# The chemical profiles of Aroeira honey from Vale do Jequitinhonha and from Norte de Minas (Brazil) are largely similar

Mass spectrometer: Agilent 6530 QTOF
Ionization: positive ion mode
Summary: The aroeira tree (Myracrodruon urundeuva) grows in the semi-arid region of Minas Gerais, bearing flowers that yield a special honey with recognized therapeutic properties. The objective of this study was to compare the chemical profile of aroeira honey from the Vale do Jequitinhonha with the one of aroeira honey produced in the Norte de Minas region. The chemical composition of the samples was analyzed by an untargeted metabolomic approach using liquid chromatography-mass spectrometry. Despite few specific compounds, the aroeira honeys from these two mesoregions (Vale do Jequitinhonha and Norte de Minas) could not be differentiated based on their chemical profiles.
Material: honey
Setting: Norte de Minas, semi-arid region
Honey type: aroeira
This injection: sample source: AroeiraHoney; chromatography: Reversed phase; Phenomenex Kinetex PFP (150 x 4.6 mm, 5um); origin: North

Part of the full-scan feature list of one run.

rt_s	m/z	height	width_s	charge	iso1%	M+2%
573	200.165	1.2e4	4	1	22	-
573	439.158	8.6e3	4	1	26	-
574	240.138	1.2e4	6	1	25	-
575	120.045	5.3e3	5	-	-	-
575	457.197	5.0e3	11	-	-	-
575	144.045	2.1e4	5	1	13	-
575	190.050	9.0e3	5	1	15	-
578	144.081	1.6e4	4	1	14	-
578	146.060	5.4e3	4	-	-	-
579	144.175	2.5e4	11	1	14	-
579	307.116	1.3e4	4	1	19	-
580	121.057	7.4e3	8	-	-	-
580	121.064	8.2e3	7	-	-	-
581	137.097	7.0e3	5	1	15	-
582	199.087	5.1e3	5	1	14	-
582	315.143	2.1e4	8	1	17	-
582	317.158	1.4e4	4	1	13	-
582	309.125	6.5e3	4	1	23	-
583	169.076	6.1e4	4	1	13	-
588	437.237	1.4e4	4	1	24	-
588	351.105	2.7e4	5	1	18	-
588	371.168	6.0e3	4	1	20	18
590	384.156	5.1e3	4	1	29	-
592	357.153	6.9e3	4	1	20	10
593	339.135	1.2e4	5	1	24	-
593	106.066	7.8e3	6	-	-	-
594	301.142	4.5e4	4	1	18	5
594	325.127	6.4e3	24	-	-	-
594	150.027	5.3e3	6	-	-	-
594	121.052	8.0e3	10	-	-	-
595	377.179	1.3e4	4	1	18	7
595	307.116	4.6e4	5	1	16	-
595	174.056	5.2e3	4	1	16	-
596	309.095	5.1e4	4	1	14	-
597	547.200	1.0e4	6	1	28	-
599	295.146	8.6e3	5	1	21	-
601	317.121	2.4e4	4	1	13	4
604	106.066	8.0e3	4	-	-	-
604	121.063	1.1e4	7	1	12	-
605	170.058	5.5e3	4	-	-	-
605	397.140	5.0e3	4	1	28	-
605	357.152	5.2e3	6	-	-	-
606	361.117	8.1e3	4	1	24	14
606	339.135	2.4e5	4	1	20	3
607	351.106	2.8e4	7	1	20	6
607	120.081	4.8e3	6	-	-	-
608	481.263	1.1e4	4	1	26	7
609	547.201	7.5e3	6	1	29	-
610	317.158	6.4e3	4	-	-	-
610	453.174	7.5e3	4	1	26	23
612	487.216	5.4e3	8	1	26	-
612	306.207	1.7e4	4	1	19	-
615	381.145	5.6e3	158	-	-	-
617	409.184	1.6e4	4	1	21	8
617	337.090	6.9e3	6	1	24	-
618	421.206	1.0e4	4	-	-	-
618	207.138	5.8e3	4	-	-	-
620	121.052	7.9e3	27	-	-	-
622	241.105	5.1e3	4	1	19	-
623	451.159	6.4e3	4	1	21	-
624	106.066	6.9e3	13	-	-	-
625	207.139	5.0e3	8	-	-	-
626	389.179	4.9e3	4	1	36	-
626	525.289	1.0e4	4	1	26	-
627	649.270	7.1e3	4	1	27	12
628	213.044	1.0e4	5	1	13	-
628	649.267	5.5e3	5	1	35	15
628	247.131	6.0e3	6	1	17	-
629	361.147	2.0e4	4	1	15	5
629	409.185	8.8e3	5	1	24	-
630	116.107	9.0e4	10	1	7	1
633	487.216	3.1e4	4	1	23	5
635	239.089	7.8e3	5	-	-	-
636	263.126	1.6e4	4	1	15	-
637	241.143	5.3e3	5	1	22	-
638	465.231	7.6e3	4	1	29	-
638	149.060	5.2e3	5	1	15	-
638	121.063	1.7e4	3	-	-	-
640	345.154	8.9e3	6	1	17	-
640	355.173	7.3e3	12	1	19	-
641	314.130	5.3e3	5	-	-	-
642	135.044	5.1e3	5	-	-	-
642	569.315	7.0e3	4	1	34	-
642	241.045	5.2e3	5	-	-	-
643	189.023	6.9e3	4	1	12	-
643	235.028	5.6e3	5	1	16	-
644	137.060	5.1e3	4	-	-	-
645	317.157	5.2e3	9	-	-	-
645	283.108	4.8e3	4	-	-	-
646	487.215	5.3e3	4	1	29	-
647	106.065	9.0e3	3	-	-	-
649	371.168	7.2e3	7	1	28	-
650	223.133	5.2e4	4	1	14	-
650	245.115	2.5e4	4	1	12	-
650	205.123	1.5e4	4	1	17	-
650	121.062	9.2e3	4	-	-	-
650	307.086	5.4e3	4	1	25	-
650	177.128	5.1e3	5	-	-	-
650	163.113	4.9e3	5	1	21	-
651	409.184	1.8e4	4	1	23	-
651	111.081	6.0e3	4	1	13	-
651	405.174	1.4e4	4	1	21	8
651	121.064	9.8e3	5	-	-	-
651	649.269	5.8e3	4	1	34	-
653	243.121	6.3e3	12	-	-	-
655	509.259	6.2e3	4	1	24	-
656	385.148	6.8e4	9	1	18	-
656	369.153	7.8e3	5	1	24	-
657	327.145	7.3e3	6	1	19	-
657	137.096	5.0e3	11	-	-	-
658	303.121	2.1e4	4	1	19	-
658	165.091	1.2e4	5	-	-	-
658	123.081	5.1e3	6	1	17	-
659	149.024	6.4e4	6	1	10	-
659	301.142	6.3e4	4	1	16	-
659	106.066	8.7e3	3	-	-	-
664	252.095	5.1e3	5	2	29	-
664	487.216	4.1e5	5	1	20	5
664	482.260	1.8e4	4	1	26	8
664	496.276	1.1e4	3	1	27	-
664	153.128	6.7e3	5	1	17	-
665	503.189	1.2e4	5	1	27	11
666	345.155	1.1e4	5	1	25	-
666	385.148	8.0e4	6	1	18	-
667	327.144	4.9e3	6	1	20	-
667	185.116	1.2e4	7	1	14	-
668	369.148	8.7e3	7	1	20	-
669	449.200	1.0e4	4	1	24	10
670	273.168	8.7e3	10	1	19	-
670	353.158	2.1e4	5	1	20	-
670	393.188	5.0e3	5	-	-	-
672	387.163	3.6e4	4	1	20	5
674	149.024	7.0e4	4	1	9	-
674	301.142	6.7e4	3	1	16	-
674	106.066	1.1e4	5	-	-	-
676	109.101	6.3e3	6	1	12	-
677	397.150	5.1e3	4	1	26	-
679	349.100	5.0e3	60	-	-	-
680	355.174	7.4e4	5	1	18	4
680	409.183	9.0e3	4	1	20	11
680	121.051	6.9e3	29	-	-	-
682	455.182	5.8e3	4	1	37	-
682	387.163	2.4e4	6	1	22	-
683	393.189	5.9e3	7	1	19	-
683	371.167	1.4e4	5	1	24	-
684	205.018	2.4e4	5	1	11	-
684	251.023	8.1e3	5	-	-	-
684	230.067	5.4e3	4	-	-	-
684	121.065	5.9e4	4	1	10	-
684	371.081	1.4e4	3	1	21	-
685	254.114	5.0e3	4	-	-	-
685	493.226	8.5e3	4	1	22	9
686	265.098	1.1e4	6	-	-	-
687	247.131	2.5e4	5	1	16	-
687	137.096	8.6e3	5	1	19	-
687	225.149	1.7e4	5	1	16	-
687	207.138	1.5e4	5	1	15	-
687	151.112	5.5e3	6	-	-	-
688	288.196	2.0e4	7	1	26	-
688	281.175	1.6e4	5	1	19	-
688	218.212	5.0e3	4	-	-	-
689	118.065	8.6e4	4	1	9	-
689	146.060	3.8e4	4	1	12	-
689	117.058	6.9e3	4	-	-	-
692	224.144	1.1e4	21	-	-	-
693	314.139	7.1e3	5	-	-	-
693	263.155	6.3e3	8	-	-	-
694	139.007	1.1e4	5	-	-	-
694	243.032	7.8e3	5	-	-	-
694	107.085	7.7e3	3	-	-	-
694	225.020	5.4e3	5	-	-	-
694	227.060	4.5e4	6	1	10	3
694	415.165	4.0e4	3	1	20	4
694	211.092	1.9e4	5	-	-	-
694	233.077	1.9e4	4	1	13	-
694	399.187	1.9e4	4	1	36	23
694	125.096	1.6e4	4	1	11	-
694	209.048	1.1e4	5	1	13	-
694	437.146	7.3e3	4	1	25	-
694	225.022	5.9e3	5	-	-	-
694	193.071	4.8e3	5	1	24	26
695	413.267	1.3e4	52	-	-	-
699	109.101	6.1e3	6	-	-	-
700	211.065	7.6e3	4	-	-	-
700	537.253	5.1e3	5	1	29	-
701	106.065	9.5e3	4	-	-	-
702	130.123	1.5e4	5	1	13	-
702	122.097	4.7e4	122	-	-	-
703	247.131	1.0e4	5	-	-	-
706	121.051	7.4e3	27	-	-	-
707	191.002	2.3e4	4	1	9	-
707	135.044	2.0e4	4	1	11	-
707	109.066	5.9e3	6	-	-	-
708	290.212	5.2e3	8	-	-	-
709	267.120	1.8e4	5	1	16	-
709	369.152	1.6e4	4	1	22	8
710	335.105	4.9e3	50	-	-	-
711	334.107	1.7e4	60	-	-	-
711	345.153	1.6e4	6	1	16	-
712	123.099	5.8e3	82	-	-	-
